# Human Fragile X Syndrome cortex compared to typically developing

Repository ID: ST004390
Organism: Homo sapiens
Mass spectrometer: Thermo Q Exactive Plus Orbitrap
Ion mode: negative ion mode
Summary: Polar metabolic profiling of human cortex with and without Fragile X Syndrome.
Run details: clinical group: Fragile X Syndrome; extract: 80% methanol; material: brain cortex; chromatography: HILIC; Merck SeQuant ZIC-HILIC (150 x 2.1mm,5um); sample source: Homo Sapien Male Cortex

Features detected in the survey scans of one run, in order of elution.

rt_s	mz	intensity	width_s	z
461	145.061	2.3e5	22	-
461	123.901	5.2e4	81	-
461	375.115	4.9e4	13	-
461	673.232	4.6e4	59	-
461	228.099	4.4e4	17	-
462	309.064	1.1e5	22	1
462	330.081	4.6e4	10	-
463	231.070	3.5e5	19	1
463	129.018	3.3e5	26	-
463	239.115	1.3e5	15	1
463	363.023	1.1e5	17	-
463	344.110	1.0e5	16	-
463	192.988	6.2e4	26	-
463	417.109	4.2e4	30	-
463	127.050	3.6e4	7	-
463	213.143	3.6e4	19	-
463	255.822	1.2e5	7	-
463	275.082	1.1e5	17	-
463	257.819	9.1e4	8	-
463	259.816	3.6e4	7	-
464	163.060	2.2e5	23	-
464	239.030	7.3e4	7	-
464	375.067	3.9e4	6	-
465	438.175	9.1e4	13	1
466	188.067	1.1e5	19	-
466	208.934	5.9e4	24	-
466	245.125	5.7e4	16	-
466	223.028	5.7e4	20	-
466	382.551	5.6e4	18	2
466	138.019	3.5e4	22	-
467	189.087	2.6e5	17	1
467	220.048	2.3e5	18	-
467	98.023	1.5e5	36	-
467	381.085	8.3e4	26	-
467	420.132	6.6e4	13	1
467	186.076	6.5e4	22	-
467	451.121	5.1e4	10	-
467	599.195	5.0e4	11	1
467	213.088	4.4e4	7	-
467	155.107	3.6e4	16	-
